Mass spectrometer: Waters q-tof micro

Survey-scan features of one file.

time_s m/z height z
508 959.868 2.1e3 -
509 605.553 2.2e3 -
509 1003.799 1.7e3 -
509 998.893 1.6e3 -
509 935.902 1.5e3 -
509 954.861 1.8e3 -
509 577.519 1.8e3 -
509 411.396 1.6e3 1
509 908.856 5.2e3 -
509 861.808 1.7e3 -
509 954.841 1.6e3 -
510 579.533 2.7e3 -
510 860.780 2.4e3 -
510 982.879 7.0e3 1
510 861.799 1.4e3 -
510 882.833 3.9e3 -
510 1009.897 2.0e3 1
511 1008.893 2.7e3 -
511 288.923 1.5e3 -
511 901.777 1.8e3 -
512 722.509 1.5e3 -
512 988.842 1.6e3 -
512 708.507 1.4e3 -
512 963.829 1.4e3 -
512 961.820 4.9e3 -
512 899.775 2.3e3 -
512 984.881 2.1e3 -
512 987.823 1.9e3 -
512 949.810 1.7e3 1
512 913.757 1.7e3 -
513 895.815 1.7e3 -
513 383.328 1.5e3 1
513 589.553 3.9e3 -
513 960.851 1.9e3 -
513 903.847 5.7e3 -
513 890.846 4.0e3 1
513 889.837 3.6e3 -
513 910.775 2.5e3 -
513 1034.904 1.6e3 1
513 696.665 5.6e3 1
513 944.863 4.4e3 -
513 845.793 3.2e3 1
513 924.805 2.4e3 -
513 717.593 2.4e3 1
513 970.877 1.7e3 -
513 972.878 1.6e3 -
513 722.681 3.5e3 1
513 949.822 1.7e3 -
513 326.378 1.5e3 -
514 918.849 1.0e4 -
514 701.620 4.8e3 1
514 939.779 1.8e3 -
514 888.838 3.7e3 -
514 923.804 3.7e3 -
514 727.633 2.2e3 -
514 728.635 1.7e3 -
514 590.556 1.5e3 -
514 946.864 1.5e3 -
514 858.744 7.4e3 1
514 161.135 1.7e3 -
514 864.828 7.1e3 1
514 894.841 2.9e3 -
514 938.854 1.5e3 1
515 877.832 9.4e3 -
515 819.780 8.2e3 1
515 868.779 5.0e3 -
515 664.457 2.7e3 -
515 897.788 4.5e3 1
515 753.651 3.4e3 1
515 748.697 7.7e3 1
515 1008.896 3.1e3 1
515 769.626 1.7e3 1
515 892.834 1.2e4 -
515 919.845 5.8e3 -
515 913.760 2.0e3 -
515 933.849 1.9e3 -
516 675.606 2.6e3 1
516 670.645 2.3e3 1
516 551.503 2.1e3 1
516 793.764 7.2e3 1
516 565.554 4.3e3 -
516 749.719 2.2e3 -
516 940.870 1.9e3 -
516 851.818 5.7e3 -
516 868.787 4.1e3 -
516 794.760 2.9e3 -
516 905.851 2.1e3 -
516 161.132 1.9e3 -
516 912.834 1.6e3 -
516 960.816 1.5e3 -
516 779.670 1.4e3 -
516 831.720 6.4e3 1
516 774.711 3.2e3 1
516 871.775 2.3e3 -
517 920.833 2.3e3 1
517 944.843 1.5e3 -
517 866.820 5.7e3 -
517 914.848 3.6e3 -
517 914.856 4.0e3 1
517 872.779 2.1e3 -
517 936.797 2.0e3 -
517 887.749 1.7e3 -
517 907.849 1.5e3 1
517 935.780 2.7e3 -
517 919.809 3.6e3 -
518 941.867 2.2e3 -
519 963.836 8.4e3 1
519 909.770 2.3e3 1
519 979.811 8.1e3 1
519 985.898 4.7e3 1
519 940.873 2.1e3 -
519 999.907 3.4e3 1
519 1006.828 1.9e3 -
519 973.891 5.5e3 1
519 989.849 2.7e3 1
519 961.797 1.4e3 -
519 1025.924 1.4e3 -
520 938.824 9.2e3 1
520 984.897 5.8e3 -
520 987.903 1.4e3 -
520 920.814 1.5e3 -
520 960.887 6.5e3 1
520 338.344 3.6e3 -
520 948.895 1.8e3 -
520 1005.821 2.5e3 -
521 975.902 1.4e3 -
521 935.875 3.2e3 -
521 1011.913 1.6e3 1
522 947.875 6.7e3 1
522 1010.912 2.4e3 -
522 722.513 1.9e3 -
522 930.781 2.3e3 -
523 326.380 1.9e3 -
523 1036.929 1.8e3 -
523 921.858 7.8e3 1
523 922.858 5.1e3 1
524 890.850 1.4e3 -
525 912.796 2.2e3 1
526 958.900 1.5e3 -
526 931.875 1.5e3 -
526 968.811 1.4e3 1
526 946.881 2.4e3 -
526 895.839 1.8e3 -
526 895.809 3.5e3 1
526 967.810 1.5e3 -
527 890.856 4.0e3 -
527 925.821 1.4e3 -
527 885.769 1.0e4 1
527 891.858 3.5e3 1
527 771.651 1.5e3 1
528 906.862 4.9e3 -
528 905.865 4.8e3 -
528 917.878 1.4e3 1
528 755.665 1.4e3 1
528 591.570 5.1e3 1
528 847.810 3.5e3 1
528 895.825 3.3e3 1
528 920.866 3.3e3 1
528 750.711 2.7e3 1
529 724.697 2.4e3 1
529 729.650 1.7e3 -
529 920.888 1.6e3 -
529 821.795 4.3e3 -
529 776.728 2.9e3 -
529 781.683 1.8e3 1
529 537.524 1.7e3 -
529 859.750 8.6e3 1
529 879.849 5.6e3 1
530 777.728 2.2e3 -
530 894.851 2.0e3 -
530 992.868 5.3e3 1
530 1007.839 6.2e3 1
530 708.506 1.4e3 -
531 1012.925 3.9e3 1
531 991.866 7.5e3 -
531 983.820 2.6e3 1
531 854.774 2.4e3 -
531 1027.936 2.2e3 1
531 988.918 5.3e3 1
531 965.850 1.1e4 1
531 1033.858 2.0e3 -
532 981.825 1.1e4 1
532 1001.922 4.3e3 1
532 1017.877 2.1e3 -
532 1038.940 1.9e3 1
532 1064.949 1.5e3 -
532 1090.971 1.6e3 -
533 976.915 1.5e3 -
533 939.834 6.9e3 1
534 955.810 7.0e3 1
534 326.378 1.5e3 -
534 976.906 1.6e3 -
535 1001.935 1.5e3 -
535 908.864 9.0e3 1
535 913.817 4.9e3 1
535 929.793 4.8e3 1
536 949.888 2.1e3 1
537 975.907 2.3e3 -
537 301.140 1.6e3 -
537 923.837 1.4e3 -
